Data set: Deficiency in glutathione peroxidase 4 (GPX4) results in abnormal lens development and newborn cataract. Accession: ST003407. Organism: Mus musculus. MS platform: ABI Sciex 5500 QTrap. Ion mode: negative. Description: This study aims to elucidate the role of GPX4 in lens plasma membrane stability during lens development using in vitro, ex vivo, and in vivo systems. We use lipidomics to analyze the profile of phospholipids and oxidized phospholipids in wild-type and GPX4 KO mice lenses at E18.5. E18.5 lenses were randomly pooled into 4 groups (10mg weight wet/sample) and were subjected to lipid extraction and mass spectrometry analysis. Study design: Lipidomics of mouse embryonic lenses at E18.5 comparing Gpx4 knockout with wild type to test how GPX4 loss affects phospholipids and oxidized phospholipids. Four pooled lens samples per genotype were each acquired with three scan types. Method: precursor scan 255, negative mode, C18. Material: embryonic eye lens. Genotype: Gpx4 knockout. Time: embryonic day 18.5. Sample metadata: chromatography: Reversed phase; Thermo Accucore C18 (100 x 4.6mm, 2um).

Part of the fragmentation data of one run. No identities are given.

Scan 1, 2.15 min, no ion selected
m/z	relative abundance
418.43	0.30
408.00	0.36
395.12	0.55
378.11	0.21
370.00	0.24
358.75	0.45
345.27	1.00
320.71	0.67
302.83	0.27

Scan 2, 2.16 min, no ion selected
m/z	relative abundance
858.00	0.71
512.20	0.11
492.60	0.66
432.00	0.21
428.50	0.11
422.88	0.42
418.25	0.61
358.94	1.00
353.67	0.21
350.71	0.11

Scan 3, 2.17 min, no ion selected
m/z	relative abundance
605.00	0.30
546.60	0.20
532.20	0.27
472.86	0.40
397.60	0.27
383.50	0.37
358.80	1.00
339.25	0.27
320.60	0.20
301.40	0.40

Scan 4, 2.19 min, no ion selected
m/z	relative abundance
528.60	0.21
500.00	0.12
442.80	0.12
425.12	0.35
403.13	0.76
398.12	0.18
358.33	0.41
339.94	1.00
319.43	0.65
302.60	0.18

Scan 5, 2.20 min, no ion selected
m/z	relative abundance
612.00	0.41
512.25	0.35
462.50	0.16
427.71	0.08
403.25	0.22
385.60	0.16
339.62	0.35
319.62	1.00
314.20	0.11

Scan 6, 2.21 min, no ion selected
m/z	relative abundance
532.22	0.29
502.60	0.25
480.50	0.75
459.75	1.00
443.50	0.46
403.00	0.25
359.09	0.75
339.50	0.17
321.40	1.00
303.50	0.25

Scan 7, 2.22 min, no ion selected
m/z	relative abundance
508.29	0.10
419.88	0.19
398.60	0.52
389.50	0.13
385.50	0.52
359.31	0.45
341.00	1.00
302.80	0.13

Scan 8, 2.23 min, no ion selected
m/z	relative abundance
532.00	0.27
510.75	0.27
462.00	0.73
446.20	0.24
422.44	0.42
409.40	0.18
396.00	1.00
378.86	0.42
360.72	0.91
339.38	1.00

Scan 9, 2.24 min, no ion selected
m/z	relative abundance
785.50	0.33
653.40	0.17
526.00	1.00
507.00	0.33
429.71	0.17
395.40	0.17
354.62	0.92
338.68	0.72
321.08	0.83
315.00	0.75

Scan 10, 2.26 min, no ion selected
m/z	relative abundance
757.00	0.47
688.00	0.21
467.18	0.53
384.86	0.89
381.00	1.00
358.90	0.95
303.17	0.47

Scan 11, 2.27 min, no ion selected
m/z	relative abundance
791.20	0.20
572.43	0.20
452.62	0.24
441.20	1.00
400.00	0.55
376.32	0.22
372.36	0.33
358.14	0.29
322.89	0.27
314.92	0.49

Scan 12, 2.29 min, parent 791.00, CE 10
m/z	relative abundance
791.20	0.60
790.89	0.75
770.96	0.57
710.81	1.00
686.82	0.54
472.93	0.55
353.16	0.71
348.96	0.50
325.11	0.70
313.06	0.71

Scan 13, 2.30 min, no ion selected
m/z	relative abundance
719.00	0.14
549.00	0.23
523.00	0.12
483.10	1.00
452.80	0.24
428.43	0.15
359.00	0.59
339.50	0.58
321.25	0.12
302.86	0.18

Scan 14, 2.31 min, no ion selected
m/z	relative abundance
717.33	0.50
545.25	0.54
532.43	0.36
453.11	0.46
429.25	0.29
404.40	0.68
374.00	0.29
341.00	0.32
323.31	0.50
303.29	1.00

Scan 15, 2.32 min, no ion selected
m/z	relative abundance
761.25	0.26
618.00	0.26
542.50	1.00
490.00	0.26
482.25	0.48
410.00	0.29
398.00	0.13
386.50	0.13
359.46	1.00
301.31	0.61

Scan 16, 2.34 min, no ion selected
m/z	relative abundance
642.00	0.36
601.00	0.55
532.50	0.18
491.40	0.27
483.50	0.36
455.50	0.18
428.13	0.50
422.60	1.00
358.10	0.77
353.00	0.55

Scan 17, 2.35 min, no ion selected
m/z	relative abundance
777.85	0.11
532.50	0.28
512.57	0.49
491.00	0.17
446.47	1.00
429.00	0.09
399.40	0.13
355.00	0.45
342.60	0.26
338.80	0.17

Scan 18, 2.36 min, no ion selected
m/z	relative abundance
531.80	0.31
463.36	0.38
398.00	0.31
393.60	0.46
360.80	0.77
339.65	1.00
314.50	0.31
301.57	0.85

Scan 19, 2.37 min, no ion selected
m/z	relative abundance
760.76	0.37
716.80	0.21
532.50	0.32
441.79	0.95
384.00	0.32
378.64	0.26
360.31	1.00
341.40	0.32
335.33	0.42
302.69	0.74

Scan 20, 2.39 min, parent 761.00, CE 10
m/z	relative abundance
760.83	1.00
742.88	0.42
680.92	0.55
596.90	0.73
574.95	0.38
534.94	0.43
496.91	0.44
437.15	0.43
343.05	0.47
315.02	0.47

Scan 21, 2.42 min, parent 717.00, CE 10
m/z	relative abundance
716.84	0.85
676.84	0.51
656.93	0.50
590.94	0.82
532.90	1.00
512.95	0.87
482.90	0.50
449.00	0.62
382.98	0.50
368.88	0.50

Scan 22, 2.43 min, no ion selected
m/z	relative abundance
402.74	0.30
386.00	0.45
363.93	1.00
358.73	0.48
341.00	0.20
330.00	0.10
322.00	0.45

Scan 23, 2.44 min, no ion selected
m/z	relative abundance
749.82	0.42
358.29	0.50
320.50	1.00

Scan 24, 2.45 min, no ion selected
m/z	relative abundance
771.71	0.14
711.40	0.27
532.10	1.00
458.00	0.18
398.64	0.23
379.25	0.36
371.12	0.64
323.00	0.41

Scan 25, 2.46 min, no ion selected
m/z	relative abundance
532.64	0.15
434.00	0.24
422.71	0.18
382.00	0.24
359.10	1.00
342.00	0.24
302.60	0.36

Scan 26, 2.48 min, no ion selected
m/z	relative abundance
610.18	0.22
524.79	0.49
419.17	0.67
399.00	0.33
382.40	0.13
339.00	0.36
319.14	1.00
302.60	0.40

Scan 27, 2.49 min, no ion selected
m/z	relative abundance
419.40	0.68
402.50	0.27
398.53	1.00
369.40	0.55

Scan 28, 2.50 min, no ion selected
m/z	relative abundance
512.71	0.29
420.40	0.71
402.33	0.38
385.88	1.00
358.89	0.62
322.36	0.24

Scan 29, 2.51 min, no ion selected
m/z	relative abundance
778.76	0.26
634.64	0.19
513.50	0.44
474.60	0.22
443.33	0.26
422.12	1.00
402.00	0.15
391.00	0.78
342.80	0.15
339.29	0.22

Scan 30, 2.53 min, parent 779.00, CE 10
m/z	relative abundance
778.85	1.00
758.90	0.90
718.84	0.74
574.85	0.68
554.92	0.77
518.86	0.71
430.90	0.77
426.95	0.87
420.96	0.74
363.01	0.68

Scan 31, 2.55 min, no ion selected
m/z	relative abundance
534.44	1.00
467.64	0.19
398.50	0.08
378.80	0.31
367.50	0.15
345.40	0.23
324.50	0.62
301.80	0.15

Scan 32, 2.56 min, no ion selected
m/z	relative abundance
446.50	1.00
437.12	0.78
418.00	0.22
403.00	0.72
385.40	0.33

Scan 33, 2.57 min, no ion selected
m/z	relative abundance
634.00	0.55
447.00	0.68
436.60	0.27
427.20	0.18
398.18	1.00
342.80	0.18

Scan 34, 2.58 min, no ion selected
m/z	relative abundance
450.60	0.38
442.80	0.25
424.00	0.56
358.40	0.50
323.00	1.00
318.00	0.75

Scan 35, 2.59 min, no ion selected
m/z	relative abundance
705.50	0.76
503.14	0.57
474.60	0.57
423.80	0.57
388.00	0.81
367.14	0.57
357.60	0.38
333.50	0.29
321.79	1.00
301.12	0.62

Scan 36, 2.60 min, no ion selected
m/z	relative abundance
509.36	0.16
487.32	1.00
442.60	0.75
430.00	0.25
418.85	0.16
404.75	0.25
386.33	0.44
358.71	0.28
346.00	0.12
320.67	0.47

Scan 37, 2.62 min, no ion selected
m/z	relative abundance
590.60	0.14
471.17	0.23
425.75	0.44
419.25	0.19
398.00	0.28
383.00	1.00
359.82	0.21
343.15	0.53
334.00	0.42
302.18	0.21

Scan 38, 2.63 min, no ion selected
m/z	relative abundance
512.71	0.10
464.00	0.14
447.25	0.28
406.00	0.41
383.43	0.41
381.00	0.28
358.64	1.00
324.75	0.28
320.32	0.38
302.80	0.14

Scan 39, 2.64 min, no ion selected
m/z	relative abundance
572.00	0.27
506.00	0.09
468.00	0.09
427.29	0.07
399.36	1.00
381.25	0.18
322.12	0.30
301.57	0.23

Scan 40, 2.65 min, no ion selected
m/z	relative abundance
673.00	0.72
531.64	0.17
426.20	0.14
419.57	0.69
398.90	1.00
358.88	0.21
322.00	0.38

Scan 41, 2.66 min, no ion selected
m/z	relative abundance
574.00	1.00
447.60	0.21
437.00	0.12
404.00	0.91
398.00	0.61
388.00	0.24
381.29	0.42
358.71	0.18
339.27	0.48
319.25	0.73

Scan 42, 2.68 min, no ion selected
m/z	relative abundance
584.71	0.41
532.71	0.14
488.64	0.91
480.60	0.27
406.33	0.23
384.67	0.32
358.44	1.00

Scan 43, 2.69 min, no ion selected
m/z	relative abundance
489.25	0.87
358.15	0.22
339.19	1.00
320.12	0.26

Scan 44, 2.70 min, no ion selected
m/z	relative abundance
648.60	0.24
536.82	1.00
461.40	0.24
453.18	0.64
446.60	0.48
378.75	0.32
373.88	0.24
358.89	0.80
350.00	0.36
301.18	0.40

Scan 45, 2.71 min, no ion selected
m/z	relative abundance
452.80	0.58
406.00	0.33
398.00	0.17
358.50	0.42
315.00	1.00
302.67	0.29

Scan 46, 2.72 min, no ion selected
m/z	relative abundance
530.25	0.56
451.79	0.52
429.00	0.30
420.50	0.74
358.91	0.30
338.71	0.22
322.00	1.00

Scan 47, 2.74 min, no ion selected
m/z	relative abundance
473.00	0.17
452.57	0.21
443.60	0.12
439.15	0.10
365.31	0.27
358.60	0.31
353.40	0.12
339.72	1.00
320.60	0.31
313.18	0.19

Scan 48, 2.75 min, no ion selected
m/z	relative abundance
492.00	0.43
470.00	0.38
446.85	0.24
379.00	1.00
324.00	0.95
315.71	0.14
301.14	0.81

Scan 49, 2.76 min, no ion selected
m/z	relative abundance
560.88	0.64
531.94	0.50
513.25	0.36
502.80	1.00
452.43	0.50
448.50	0.32
441.18	0.64
405.25	0.36
386.58	0.41
358.83	1.00

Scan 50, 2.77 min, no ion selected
m/z	relative abundance
508.20	0.19
452.07	1.00
427.71	0.14
379.42	0.21
336.00	0.19
302.80	0.10

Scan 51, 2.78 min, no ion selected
m/z	relative abundance
529.00	0.50
452.71	0.50
442.00	0.19
418.50	0.10
410.71	0.07
404.00	1.00
302.36	0.12

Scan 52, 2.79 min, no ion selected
m/z	relative abundance
764.86	0.39
648.00	0.26
532.85	0.16
452.09	0.26
420.17	0.29
404.40	0.90
383.15	0.16
359.05	0.42
341.62	1.00
314.80	0.13

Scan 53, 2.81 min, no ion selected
m/z	relative abundance
601.00	1.00
539.40	0.20
490.00	0.80
480.29	0.20
427.36	0.17
387.50	0.40
378.80	0.67
367.40	0.40
340.71	0.10

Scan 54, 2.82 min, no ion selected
m/z	relative abundance
734.00	0.64
452.40	0.48
428.33	0.24
424.20	0.48
403.12	0.18
397.40	0.36
386.00	0.27
378.88	0.18
358.88	0.18
351.00	1.00

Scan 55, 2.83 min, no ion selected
m/z	relative abundance
532.50	0.10
479.85	1.00
456.75	0.40
452.07	0.50
397.50	0.10
383.14	0.60
358.80	0.40
318.29	0.15

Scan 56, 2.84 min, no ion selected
m/z	relative abundance
512.50	0.07
491.00	0.80
482.30	1.00
452.27	0.63
406.75	0.40
399.50	0.70
359.40	0.20
333.36	0.17

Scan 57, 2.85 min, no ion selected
m/z	relative abundance
546.60	0.15
542.27	0.56
438.25	0.37
427.71	0.07
399.10	0.83
338.60	1.00
322.70	0.37
315.29	0.07

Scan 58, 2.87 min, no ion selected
m/z	relative abundance
576.00	0.08
465.00	0.24
452.24	1.00
405.50	0.08
397.20	0.08
346.15	0.20
323.11	0.68

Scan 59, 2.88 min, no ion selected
m/z	relative abundance
427.50	0.11
385.00	1.00
379.57	0.56
369.25	0.44
359.25	0.56
341.00	0.50
320.20	0.22

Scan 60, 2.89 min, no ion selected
m/z	relative abundance
572.29	0.06
531.20	0.09
491.60	0.06
452.00	1.00
404.00	0.17
380.00	0.04
358.86	0.32
338.82	0.11

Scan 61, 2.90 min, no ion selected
m/z	relative abundance
603.82	0.56
505.00	1.00
470.40	0.33
462.06	0.67
452.36	0.56
429.73	1.00
367.40	0.33
358.11	0.39

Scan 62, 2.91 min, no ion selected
m/z	relative abundance
753.60	0.27
492.64	0.11
452.26	1.00
418.20	0.09
402.50	0.64
379.64	0.11
363.88	0.53
358.60	0.53
335.32	0.24
324.00	0.44

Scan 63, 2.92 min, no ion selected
m/z	relative abundance
465.29	0.17
458.00	0.17
452.10	0.89
446.80	0.11
417.29	0.08
358.94	0.64
322.17	1.00

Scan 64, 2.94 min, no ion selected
m/z	relative abundance
579.29	0.10
539.71	0.10
452.15	1.00
406.22	0.23
379.50	0.07
360.00	0.27
320.00	0.13
314.14	0.73

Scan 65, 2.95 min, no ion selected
m/z	relative abundance
622.00	0.26
515.25	0.24
452.21	1.00
428.29	0.62
417.66	0.38
409.09	0.53
359.57	0.59
321.08	0.65
314.71	0.09

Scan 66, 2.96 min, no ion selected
m/z	relative abundance
532.00	0.57
480.50	0.05
452.12	1.00
429.25	0.19
396.57	0.28
375.50	0.06
359.00	0.11
342.00	0.10
318.85	0.06
301.40	0.08

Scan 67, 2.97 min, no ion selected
m/z	relative abundance
556.25	0.15
532.00	0.27
509.00	0.08
496.00	0.08
452.24	1.00
373.57	0.19
358.94	0.50
338.50	0.15
316.00	0.15

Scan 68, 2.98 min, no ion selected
m/z	relative abundance
879.75	0.40
638.57	0.25
518.60	0.15
511.82	0.25
489.14	0.45
451.79	0.52
440.60	0.15
419.57	0.25
359.12	1.00
321.12	0.73

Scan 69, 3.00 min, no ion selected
m/z	relative abundance
543.00	0.24
532.00	0.11
488.00	0.97
452.61	0.51
377.00	0.30
358.97	0.54
341.25	1.00
332.60	0.16

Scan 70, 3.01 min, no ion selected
m/z	relative abundance
538.88	0.50
475.00	0.50
465.14	0.22
452.56	1.00
397.60	0.22
358.89	0.13
339.14	0.31
319.71	0.06

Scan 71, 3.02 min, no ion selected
m/z	relative abundance
527.71	0.05
451.90	0.27
426.60	0.11
398.80	0.07
379.57	0.18
358.57	1.00
323.11	0.49

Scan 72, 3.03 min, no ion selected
m/z	relative abundance
452.25	1.00
446.00	0.40
403.40	0.20
388.00	0.53
378.82	0.30
358.20	0.40
338.11	0.23
334.50	0.13
321.00	0.50
301.12	0.47

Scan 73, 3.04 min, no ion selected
m/z	relative abundance
927.71	0.12
533.00	0.16
452.06	1.00
442.75	0.60
419.83	0.44
402.29	0.12
390.43	0.40
359.00	0.84

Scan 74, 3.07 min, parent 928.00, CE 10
m/z	relative abundance
927.92	0.89
833.40	0.41
763.95	1.00
678.91	0.67
652.84	0.44
531.92	0.96
403.07	0.52
385.04	0.37
376.89	0.56
308.91	0.37

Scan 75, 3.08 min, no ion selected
m/z	relative abundance
553.20	1.00
452.22	0.56
429.60	0.22
398.41	0.48
386.60	0.26
376.00	0.15
370.50	0.22
338.50	0.15
327.00	0.78
314.14	0.41

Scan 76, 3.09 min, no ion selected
m/z	relative abundance
615.83	0.38
532.14	0.50
452.44	1.00
413.25	0.33
375.00	0.50
359.00	1.00
339.57	0.71
319.40	0.25

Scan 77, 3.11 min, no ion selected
m/z	relative abundance
576.40	0.27
540.29	0.13
486.50	0.09
470.54	0.20
452.00	0.80
443.50	0.53
406.00	1.00
357.40	0.89
342.29	0.07
314.88	0.13

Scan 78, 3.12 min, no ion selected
m/z	relative abundance
617.25	0.33
456.60	0.25
452.03	1.00
416.17	0.42
404.21	0.58
386.36	0.21
340.82	0.42
323.57	0.42
319.29	0.12

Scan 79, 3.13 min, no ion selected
m/z	relative abundance
891.29	0.14
469.00	1.00
464.60	0.57
452.09	0.81
448.20	0.19
405.75	0.38
359.80	0.43
334.54	0.43
320.60	0.29

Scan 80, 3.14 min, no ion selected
m/z	relative abundance
532.25	0.33
451.95	0.28
427.85	0.11
421.25	0.33
399.24	0.30
374.00	0.17
368.00	0.59
358.93	1.00
342.60	0.13
319.50	0.35

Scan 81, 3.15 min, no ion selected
m/z	relative abundance
554.64	0.71
488.60	0.18
452.36	0.59
427.40	0.18
403.44	0.18
392.60	0.18
382.04	1.00
348.50	0.35
338.92	0.26
334.58	0.26

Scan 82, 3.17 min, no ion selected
m/z	relative abundance
511.13	0.46
452.09	0.71
421.50	0.92
379.57	0.42
340.00	0.33
329.29	0.12
321.00	1.00
300.50	0.17

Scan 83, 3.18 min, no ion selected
m/z	relative abundance
700.00	0.14
582.50	0.64
520.85	0.18
452.08	0.61
448.00	0.14
399.31	0.50
362.00	0.14
341.00	0.32
321.12	1.00
302.00	0.14

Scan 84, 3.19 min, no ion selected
m/z	relative abundance
764.00	0.45
551.00	0.45
511.00	0.40
482.29	0.15
452.24	0.85
446.29	0.30
427.00	0.20
399.00	0.30
358.67	1.00
315.50	0.30

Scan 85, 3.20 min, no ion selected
m/z	relative abundance
614.60	0.22
529.29	0.11
470.25	0.30
452.27	0.93
402.60	0.22
382.50	0.07
359.14	1.00
339.17	0.85
321.00	0.78

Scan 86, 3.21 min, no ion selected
m/z	relative abundance
815.92	0.16
451.97	0.75
429.00	0.07
358.43	1.00
334.50	0.05

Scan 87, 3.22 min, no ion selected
m/z	relative abundance
472.00	0.58
452.05	0.58
358.12	0.25
341.67	0.58
323.88	1.00

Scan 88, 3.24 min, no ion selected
m/z	relative abundance
744.00	0.43
495.00	0.43
452.73	1.00
434.33	1.00
425.40	0.43
413.57	0.36
396.60	0.25
390.60	0.21
358.87	0.46
342.50	0.46

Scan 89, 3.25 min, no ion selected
m/z	relative abundance
574.60	0.17
540.50	0.06
520.71	0.08
481.40	0.17
452.24	0.61
418.57	0.28
405.50	0.06
384.00	0.11
359.00	1.00
339.50	0.11

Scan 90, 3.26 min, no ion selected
m/z	relative abundance
511.00	0.78
452.27	1.00
423.40	0.44
397.40	0.44
366.00	0.33
359.18	0.37
339.90	0.67

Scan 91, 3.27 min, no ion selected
m/z	relative abundance
636.60	0.32
539.82	0.42
470.15	0.13
452.42	1.00
442.91	0.68
417.82	0.24
378.00	0.32
358.88	0.32
323.64	0.13
303.00	0.55

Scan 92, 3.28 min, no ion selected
m/z	relative abundance
535.00	0.16
452.31	0.58
419.40	0.11
406.00	0.07
398.80	1.00
380.43	0.18
357.25	0.28
323.18	0.18
302.43	0.18

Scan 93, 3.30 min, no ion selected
m/z	relative abundance
974.25	0.62
548.24	0.29
539.89	0.58
492.00	1.00
464.00	0.17
452.30	0.96
446.50	0.54
339.73	0.75
313.50	0.33
302.36	0.21

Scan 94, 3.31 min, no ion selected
m/z	relative abundance
524.50	0.14
452.35	1.00
424.91	0.41
398.95	0.91
390.71	0.43
318.29	0.14
301.91	0.18

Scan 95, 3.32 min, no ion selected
m/z	relative abundance
579.80	0.06
540.00	0.31
523.40	0.11
508.80	0.06
452.21	1.00
424.60	0.09
399.57	0.16
355.29	0.05
338.76	0.11

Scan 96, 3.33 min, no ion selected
m/z	relative abundance
540.00	0.44
459.58	0.22
452.17	1.00
419.00	0.22
397.57	0.49
379.17	0.22
362.12	0.10
359.30	0.61
341.00	0.15
302.50	0.05

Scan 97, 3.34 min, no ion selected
m/z	relative abundance
621.50	0.10
539.50	0.14
533.29	0.21
452.11	1.00
432.60	0.14
358.20	0.36
339.43	0.40
325.50	0.10
302.80	0.48

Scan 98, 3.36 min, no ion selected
m/z	relative abundance
530.00	0.24
452.37	0.90
447.00	0.21
427.33	0.42
405.00	0.84
398.50	1.00
358.13	0.61
334.47	0.37
314.60	0.16
302.45	0.21

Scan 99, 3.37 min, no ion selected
m/z	relative abundance
731.00	0.37
541.56	0.11
484.00	0.07
452.40	1.00
399.00	0.26
385.50	0.11
377.18	0.18
368.29	0.05
362.50	0.28
321.57	0.39

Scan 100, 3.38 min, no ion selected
m/z	relative abundance
427.50	0.09
420.00	0.91
404.00	0.35
398.50	0.70
384.56	1.00
357.86	0.74
301.29	0.13

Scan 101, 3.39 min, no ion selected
m/z	relative abundance
526.25	0.16
514.00	0.22
507.75	0.08
485.36	0.18
452.19	1.00
427.71	0.03
393.00	0.13
386.60	0.06
339.00	0.09
301.33	0.15

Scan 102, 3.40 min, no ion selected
m/z	relative abundance
524.09	0.07
452.06	1.00
429.88	0.13
404.62	0.14
392.82	0.09
361.10	0.24
334.43	0.09
314.00	0.07

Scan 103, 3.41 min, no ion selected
m/z	relative abundance
540.11	0.21
536.00	0.14
480.57	0.17
452.21	1.00
426.88	0.21
398.00	0.42
364.82	0.21
340.75	0.12
314.00	0.12
301.31	0.27

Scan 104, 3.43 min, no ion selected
m/z	relative abundance
540.67	0.07
536.00	0.07
452.31	1.00
441.40	0.05
399.09	0.19
392.00	0.07
387.29	0.05
359.25	0.14
335.76	0.06
302.71	0.05

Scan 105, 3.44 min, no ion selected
m/z	relative abundance
573.00	0.07
541.12	0.23
452.17	1.00
446.10	0.27
419.00	0.38
401.00	0.43
358.43	0.18
339.00	0.18
313.60	0.14

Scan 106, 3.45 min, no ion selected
m/z	relative abundance
540.86	0.67
531.85	0.05
480.50	0.13
462.36	0.10
452.23	1.00
406.50	0.39
367.40	0.06
359.29	0.06
313.18	0.10
302.00	0.04

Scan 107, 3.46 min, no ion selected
m/z	relative abundance
540.18	0.16
480.40	0.09
452.31	1.00
398.90	0.29
391.18	0.26
372.00	0.30
363.25	0.08
359.09	0.65
328.00	0.10
319.75	0.19

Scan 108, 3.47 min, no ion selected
m/z	relative abundance
540.36	0.10
532.00	0.12
452.24	1.00
435.75	0.08
425.00	0.09
397.40	0.19
392.60	0.12
368.33	0.08
359.16	0.32
323.31	0.14

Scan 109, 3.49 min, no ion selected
m/z	relative abundance
642.75	0.05
568.82	0.06
479.71	0.04
466.60	0.04
452.07	1.00
369.50	0.08
358.94	0.20
340.78	0.23

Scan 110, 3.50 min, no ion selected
m/z	relative abundance
540.18	0.32
533.00	0.08
452.14	1.00
427.82	0.09
408.00	0.33
377.14	0.17
358.83	0.16
347.29	0.09
334.60	0.06
319.00	0.08

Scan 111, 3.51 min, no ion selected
m/z	relative abundance
540.16	0.15
452.24	1.00
391.31	0.12
387.40	0.04
379.00	0.09
341.54	0.09
335.60	0.04
321.24	0.04

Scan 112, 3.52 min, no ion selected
m/z	relative abundance
540.56	0.18
533.00	0.11
511.33	0.18
489.00	0.19
480.11	0.09
452.18	1.00
391.40	0.15
372.75	0.10
359.09	0.35
320.00	0.41

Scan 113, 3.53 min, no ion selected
m/z	relative abundance
573.00	0.10
480.57	0.05
452.38	1.00
424.75	0.08
401.40	0.07
393.00	0.12
379.00	0.04
358.76	0.08
341.11	0.03

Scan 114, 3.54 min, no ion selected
m/z	relative abundance
540.22	0.06
506.00	0.05
495.00	0.09
452.15	1.00
408.54	0.03
405.14	0.17
396.58	0.05
392.50	0.06
360.50	0.21
321.00	0.14

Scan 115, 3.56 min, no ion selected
m/z	relative abundance
676.00	0.13
540.82	0.43
523.43	0.12
452.39	1.00
414.60	0.04
398.43	0.06
391.26	0.08
384.43	0.06
358.67	0.09
322.27	0.11

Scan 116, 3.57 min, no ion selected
m/z	relative abundance
628.86	0.12
540.29	0.25
462.00	0.04
452.21	1.00
392.47	0.27
321.73	0.34

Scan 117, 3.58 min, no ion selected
m/z	relative abundance
540.48	0.40
532.06	0.09
452.24	1.00
440.50	0.05
421.00	0.21
399.88	0.11
392.79	0.20
322.94	0.09

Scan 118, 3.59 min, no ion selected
m/z	relative abundance
540.37	0.33
524.22	0.06
452.15	1.00
395.76	0.06
391.17	0.08
378.00	0.10
359.80	0.34
353.62	0.12
341.31	0.16
313.43	0.16
